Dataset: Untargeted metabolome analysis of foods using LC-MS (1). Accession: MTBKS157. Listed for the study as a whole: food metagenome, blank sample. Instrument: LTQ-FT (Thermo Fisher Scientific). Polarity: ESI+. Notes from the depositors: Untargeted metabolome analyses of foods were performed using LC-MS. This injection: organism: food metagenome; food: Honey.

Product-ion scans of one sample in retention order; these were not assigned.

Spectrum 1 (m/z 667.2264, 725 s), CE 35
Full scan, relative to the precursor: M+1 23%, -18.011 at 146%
#M/Z	Rel. Int.
324.851	100
361.336	8
392.209	27
441.144	38
450.886	16
454.219	5
486.830	85
504.512	17
596.708	20
631.695	9
648.970	45

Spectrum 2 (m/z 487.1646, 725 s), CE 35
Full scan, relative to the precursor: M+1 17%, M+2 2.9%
#M/Z	Rel. Int.
144.855	5
258.982	4
271.007	9
288.896	20
324.915	100

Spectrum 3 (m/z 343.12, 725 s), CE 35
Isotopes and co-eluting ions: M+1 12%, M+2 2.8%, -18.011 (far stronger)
#M/Z	Rel. Int.
288.893	5
324.945	100
326.143	7

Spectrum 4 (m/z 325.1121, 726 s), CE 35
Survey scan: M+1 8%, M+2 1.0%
#M/Z	Rel. Int.
126.995	4
144.963	8
162.801	13
247.042	3
252.907	9
258.840	15
270.987	23
288.788	100
307.058	7

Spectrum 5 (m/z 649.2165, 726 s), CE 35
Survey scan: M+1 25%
#M/Z	Rel. Int.
270.871	59
307.684	37
324.948	98
325.991	33
366.417	31
488.195	32
614.214	23
632.515	100

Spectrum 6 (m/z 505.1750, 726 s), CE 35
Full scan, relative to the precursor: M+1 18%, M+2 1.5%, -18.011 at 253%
#M/Z	Rel. Int.
262.000	8
264.020	8
289.176	6
290.007	7
324.674	75
325.301	20
326.108	10
342.234	17
354.069	16
416.389	8
468.897	12
486.779	100
487.719	28
488.587	12

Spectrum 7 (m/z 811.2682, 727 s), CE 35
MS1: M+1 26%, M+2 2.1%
#M/Z	Rel. Int.
303.298	100
420.199	91
468.607	33
794.701	22

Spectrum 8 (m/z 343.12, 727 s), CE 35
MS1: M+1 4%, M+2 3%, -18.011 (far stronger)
#M/Z	Rel. Int.
223.115	6
253.002	18
268.133	13
278.265	7
288.929	12
296.227	20
307.228	7
324.385	100
325.334	42

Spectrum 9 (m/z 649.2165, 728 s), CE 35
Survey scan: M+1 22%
#M/Z	Rel. Int.
262.103	7
278.116	11
288.784	26
307.289	20
324.972	64
326.097	100
487.301	13
596.818	6
621.183	5
632.647	45

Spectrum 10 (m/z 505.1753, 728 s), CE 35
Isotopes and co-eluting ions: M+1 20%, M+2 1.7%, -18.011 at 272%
#M/Z	Rel. Int.
197.224	20
210.188	6
249.892	24
288.954	14
325.048	100
342.170	7
342.983	11
388.147	4
421.226	9
450.788	6
478.370	7
487.479	9

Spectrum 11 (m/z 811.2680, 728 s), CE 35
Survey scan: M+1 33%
#M/Z	Rel. Int.
421.354	43
464.363	100
720.610	83
769.703	64

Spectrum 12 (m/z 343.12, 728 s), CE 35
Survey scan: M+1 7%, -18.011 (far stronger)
#M/Z	Rel. Int.
162.953	4
288.776	13
289.878	5
306.244	4
325.056	100
325.913	10

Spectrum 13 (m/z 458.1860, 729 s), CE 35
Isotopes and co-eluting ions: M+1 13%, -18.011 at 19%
#M/Z	Rel. Int.
216.919	48
277.709	17
296.347	44
307.041	64
324.953	95
439.101	100
439.941	17
451.784	35

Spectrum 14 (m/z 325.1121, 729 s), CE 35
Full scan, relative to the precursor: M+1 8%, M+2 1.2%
#M/Z	Rel. Int.
128.010	3
163.824	9
254.087	11
260.254	4
269.312	6
272.026	34
290.016	100
308.070	11

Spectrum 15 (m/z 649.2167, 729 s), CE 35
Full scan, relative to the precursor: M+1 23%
#M/Z	Rel. Int.
271.228	60
289.100	22
289.929	47
306.955	17
324.995	100
326.025	60
365.938	24
383.452	31
434.111	13
470.264	26
487.483	12
515.866	22
596.384	26
631.519	21

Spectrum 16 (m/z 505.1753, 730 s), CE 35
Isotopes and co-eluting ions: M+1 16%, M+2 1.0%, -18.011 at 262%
#M/Z	Rel. Int.
229.236	57
251.049	27
283.322	16
288.242	67
295.028	18
326.062	53
335.363	53
342.919	28
372.411	13
467.946	56
486.382	93
487.239	100
489.358	87

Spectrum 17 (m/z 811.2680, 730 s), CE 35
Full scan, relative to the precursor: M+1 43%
#M/Z	Rel. Int.
289.184	16
302.928	63
322.317	18
383.455	35
412.043	27
486.417	47
675.950	22
695.237	34
703.772	30
723.722	45
725.626	15
793.604	100

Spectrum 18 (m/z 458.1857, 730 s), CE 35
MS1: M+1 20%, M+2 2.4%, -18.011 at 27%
#M/Z	Rel. Int.
133.925	8
256.253	11
277.132	12
277.959	4
295.997	27
324.889	6
329.019	22
422.136	27
439.061	56
440.134	100
448.533	24

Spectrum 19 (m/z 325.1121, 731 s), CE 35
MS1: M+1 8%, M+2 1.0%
#M/Z	Rel. Int.
145.044	5
163.960	6
253.846	10
258.899	3
259.894	11
269.255	3
272.073	23
289.141	9
289.912	100
308.018	11

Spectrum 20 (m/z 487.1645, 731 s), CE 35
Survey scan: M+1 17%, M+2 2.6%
#M/Z	Rel. Int.
145.854	21
215.896	6
260.069	7
271.285	11
289.077	20
308.121	16
324.785	65
326.123	97
364.801	47
375.111	49
452.004	36
469.889	100
470.902	7

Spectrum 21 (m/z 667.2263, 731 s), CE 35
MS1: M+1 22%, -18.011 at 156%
#M/Z	Rel. Int.
363.128	34
506.235	100
553.330	99
650.158	42
651.205	55
651.858	45

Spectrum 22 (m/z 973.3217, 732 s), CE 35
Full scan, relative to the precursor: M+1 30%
#M/Z	Rel. Int.
587.478	33
707.200	59
914.712	100
955.925	48

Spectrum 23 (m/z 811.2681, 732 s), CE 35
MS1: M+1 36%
#M/Z	Rel. Int.
445.441	92
569.535	28
632.365	100
734.498	34

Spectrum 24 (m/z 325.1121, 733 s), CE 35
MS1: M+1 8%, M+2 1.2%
#M/Z	Rel. Int.
146.006	3
162.847	9
163.867	8
217.879	3
224.034	5
247.853	5
253.962	12
259.170	5
259.934	18
269.209	8
272.087	33
290.065	100
308.025	13

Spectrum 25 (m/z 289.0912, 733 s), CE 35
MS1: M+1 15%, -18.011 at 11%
#M/Z	Rel. Int.
98.891	6
127.009	28
144.975	19
162.984	6
181.113	8
187.209	7
211.045	13
223.090	17
225.123	6
235.022	6
242.952	12
253.186	38
261.253	6
271.025	100

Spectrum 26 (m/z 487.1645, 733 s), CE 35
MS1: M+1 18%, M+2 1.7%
#M/Z	Rel. Int.
162.884	8
247.114	4
290.123	7
308.124	9
325.036	49
325.999	100
452.486	3

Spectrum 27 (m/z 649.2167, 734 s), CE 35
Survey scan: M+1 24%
#M/Z	Rel. Int.
249.106	87
288.804	67
325.029	87
325.870	60
326.970	58
488.408	100

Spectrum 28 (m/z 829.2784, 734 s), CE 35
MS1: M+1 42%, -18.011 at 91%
#M/Z	Rel. Int.
417.934	33
439.259	84
487.749	22
521.045	100
541.270	57
611.135	81
634.340	18
657.550	11
766.471	17
774.038	40
812.440	50
816.607	72

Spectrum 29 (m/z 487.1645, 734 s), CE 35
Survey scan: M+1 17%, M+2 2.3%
#M/Z	Rel. Int.
145.086	12
199.852	21
254.140	12
289.014	3
289.724	7
308.154	13
324.399	11
325.205	32
326.083	100
355.294	4
451.140	7
456.830	9
470.205	11

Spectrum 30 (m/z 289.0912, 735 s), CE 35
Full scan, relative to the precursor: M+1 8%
#M/Z	Rel. Int.
108.948	6
126.934	34
144.875	17
163.051	6
164.928	5
199.011	7
207.190	4
211.066	11
222.918	8
235.106	4
243.061	10
253.007	52
261.128	10
271.086	100

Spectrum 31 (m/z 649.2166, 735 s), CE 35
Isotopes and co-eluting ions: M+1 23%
#M/Z	Rel. Int.
186.181	42
235.030	23
272.091	38
324.923	25
326.103	60
451.065	100
489.157	31
561.289	57
614.374	39
632.560	64

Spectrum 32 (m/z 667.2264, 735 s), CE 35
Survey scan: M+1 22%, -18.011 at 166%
#M/Z	Rel. Int.
255.249	32
327.283	19
553.237	60
565.434	45
640.224	100

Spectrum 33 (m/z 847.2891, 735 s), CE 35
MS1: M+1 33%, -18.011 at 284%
#M/Z	Rel. Int.
251.008	19
266.062	35
375.396	53
503.905	22
548.819	22
588.869	21
593.152	57
596.124	69
654.182	100
722.888	19
764.737	19

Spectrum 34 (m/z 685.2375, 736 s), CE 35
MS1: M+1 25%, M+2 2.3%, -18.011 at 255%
#M/Z	Rel. Int.
271.267	59
306.665	77
324.786	42
354.306	80
487.115	72
546.775	34
561.104	76
578.126	100
611.392	25
630.473	71
641.525	91
649.333	44
666.921	53

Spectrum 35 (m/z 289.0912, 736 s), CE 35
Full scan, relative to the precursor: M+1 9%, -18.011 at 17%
#M/Z	Rel. Int.
126.955	38
144.984	21
163.092	14
181.073	9
199.028	16
201.180	6
205.034	6
211.081	16
223.058	16
224.970	9
229.099	8
242.931	7
253.006	72
271.092	100

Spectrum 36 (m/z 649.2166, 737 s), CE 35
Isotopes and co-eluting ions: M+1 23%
#M/Z	Rel. Int.
273.327	38
325.794	100
369.406	39
487.803	52
489.323	48

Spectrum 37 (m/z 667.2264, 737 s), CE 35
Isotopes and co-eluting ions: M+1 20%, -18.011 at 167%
#M/Z	Rel. Int.
324.332	33
455.538	40
506.410	100
565.325	25
607.349	22
615.609	16
624.435	58

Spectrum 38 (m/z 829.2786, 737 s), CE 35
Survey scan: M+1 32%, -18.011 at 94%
#M/Z	Rel. Int.
429.457	71
461.210	46
470.271	91
479.434	100
549.302	99
557.106	51
568.312	60
650.570	46
659.844	46
668.314	40
743.616	74
778.338	32
811.920	49

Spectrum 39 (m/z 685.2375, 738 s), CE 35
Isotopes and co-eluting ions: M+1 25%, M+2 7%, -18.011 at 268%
#M/Z	Rel. Int.
343.134	19
491.673	23
503.070	21
512.500	50
522.494	93
648.784	86
666.846	100
667.449	39

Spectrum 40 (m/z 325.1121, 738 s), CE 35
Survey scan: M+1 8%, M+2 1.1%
#M/Z	Rel. Int.
146.985	4
163.013	12
164.861	5
187.091	4
247.055	3
249.092	5
255.076	9
260.187	4
261.005	8
270.923	13
273.033	25
288.798	21
290.785	100
309.047	15

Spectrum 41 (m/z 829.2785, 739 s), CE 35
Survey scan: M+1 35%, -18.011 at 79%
#M/Z	Rel. Int.
323.108	52
577.003	28
694.839	100

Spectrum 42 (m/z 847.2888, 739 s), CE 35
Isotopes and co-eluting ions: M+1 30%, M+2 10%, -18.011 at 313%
#M/Z	Rel. Int.
743.484	57
770.503	100
780.158	37
809.266	30

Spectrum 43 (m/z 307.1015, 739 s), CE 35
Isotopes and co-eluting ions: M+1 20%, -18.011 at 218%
#M/Z	Rel. Int.
126.979	15
145.069	12
163.081	19
199.122	22
205.090	11
216.995	17
219.238	10
229.099	32
243.096	14
258.977	12
260.955	30
271.090	56
278.909	15
289.076	100

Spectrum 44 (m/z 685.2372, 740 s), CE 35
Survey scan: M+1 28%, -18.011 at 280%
#M/Z	Rel. Int.
342.306	17
343.368	31
384.730	17
403.801	35
442.244	13
449.260	22
460.364	30
486.131	26
487.119	34
499.600	39
522.485	13
552.283	27
580.679	17
667.307	100

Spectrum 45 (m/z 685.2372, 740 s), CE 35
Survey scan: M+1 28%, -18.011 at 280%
#M/Z	Rel. Int.
343.776	27
362.962	31
455.247	16
487.825	33
522.876	27
562.176	100
584.214	36

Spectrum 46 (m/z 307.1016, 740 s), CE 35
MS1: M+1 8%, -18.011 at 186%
#M/Z	Rel. Int.
144.133	16
153.042	15
161.915	6
163.188	12
211.232	8
215.038	6
219.082	5
230.924	6
242.973	11
261.170	10
271.100	29
275.826	13
279.099	8
289.031	100

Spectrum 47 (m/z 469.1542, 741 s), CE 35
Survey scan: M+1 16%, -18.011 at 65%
#M/Z	Rel. Int.
211.228	4
220.956	7
247.242	3
253.041	4
271.049	6
274.044	11
289.014	45
325.007	100
358.380	4
403.183	21
423.768	10
433.091	5
451.431	37
460.298	76

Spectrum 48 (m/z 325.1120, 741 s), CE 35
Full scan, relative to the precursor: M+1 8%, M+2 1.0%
#M/Z	Rel. Int.
144.946	5
146.983	6
162.924	9
163.969	3
164.936	7
254.990	10
258.979	3
260.874	9
271.109	7
272.985	20
288.886	28
290.349	32
291.010	100
309.107	10

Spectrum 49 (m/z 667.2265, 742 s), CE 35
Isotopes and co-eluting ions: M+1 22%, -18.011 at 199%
#M/Z	Rel. Int.
325.339	19
325.966	47
341.193	11
344.243	18
415.391	27
486.441	20
506.428	21
533.547	43
604.468	35
620.155	21
623.470	43
632.578	26
649.739	69
650.389	100

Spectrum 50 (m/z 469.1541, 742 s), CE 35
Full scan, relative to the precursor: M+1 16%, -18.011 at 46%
#M/Z	Rel. Int.
144.923	10
162.838	5
271.069	11
288.853	18
306.304	6
307.251	17
324.998	100
378.326	4
403.139	4
415.159	9
432.920	8
450.462	15
451.211	58
460.137	8

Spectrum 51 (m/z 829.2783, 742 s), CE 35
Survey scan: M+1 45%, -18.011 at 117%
#M/Z	Rel. Int.
667.588	97
713.573	39
784.721	32
794.856	100
802.318	35
811.343	39

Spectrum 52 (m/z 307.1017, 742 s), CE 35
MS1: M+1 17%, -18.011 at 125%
#M/Z	Rel. Int.
116.940	5
126.901	6
144.893	9
162.885	15
199.045	17
229.022	16
241.026	9
242.961	9
252.713	7
261.038	11
271.211	21
277.132	6
278.921	13
289.033	100

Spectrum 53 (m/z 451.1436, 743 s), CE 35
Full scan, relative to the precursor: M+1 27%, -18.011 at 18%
#M/Z	Rel. Int.
144.970	23
163.002	35
185.116	15
212.975	28
241.027	100
253.095	40
270.323	10
270.989	49
289.102	58
373.122	14
397.244	17
414.914	24
432.508	23
433.198	28

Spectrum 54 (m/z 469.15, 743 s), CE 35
#M/Z	Rel. Int.
202.912	38
268.283	17
289.051	100
307.186	47
352.160	44
395.253	39
451.886	29

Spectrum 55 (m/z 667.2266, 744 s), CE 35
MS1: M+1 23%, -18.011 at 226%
#M/Z	Rel. Int.
296.720	6
324.958	4
326.377	3
341.161	8
385.098	8
415.156	7
451.918	7
487.442	5
548.076	7
560.097	3
623.622	8
625.275	17
650.129	100
651.004	22

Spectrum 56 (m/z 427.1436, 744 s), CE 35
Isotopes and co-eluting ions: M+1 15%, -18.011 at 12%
#M/Z	Rel. Int.
198.968	19
211.064	11
228.948	25
247.022	23
264.320	11
264.997	100
288.851	18
325.076	54
348.966	7
360.156	5
373.142	12
391.250	19
408.753	10
409.416	7

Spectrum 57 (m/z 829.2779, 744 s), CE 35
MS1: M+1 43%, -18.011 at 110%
#M/Z	Rel. Int.
483.290	25
487.064	13
504.416	19
633.757	15
648.740	43
666.040	22
667.387	40
713.298	61
725.082	14
745.427	22
800.802	26
810.647	100

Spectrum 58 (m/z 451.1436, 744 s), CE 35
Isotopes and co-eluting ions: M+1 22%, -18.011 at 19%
#M/Z	Rel. Int.
134.934	24
144.866	25
162.915	52
212.992	19
241.128	68
252.955	37
269.994	16
271.016	79
289.091	100
306.959	26
325.099	28
396.964	39
415.229	34
433.118	67

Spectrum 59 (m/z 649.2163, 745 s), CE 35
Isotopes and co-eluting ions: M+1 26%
#M/Z	Rel. Int.
178.799	9
191.185	15
222.928	23
282.300	7
324.929	100
366.410	13
439.283	13
486.367	40
486.979	7
559.535	14
570.176	7
595.316	8
630.110	12
631.698	16

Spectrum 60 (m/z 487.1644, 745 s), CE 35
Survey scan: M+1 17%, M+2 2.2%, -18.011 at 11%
#M/Z	Rel. Int.
162.848	3
270.982	7
289.045	16
324.999	100
450.717	7
451.344	9
469.651	4
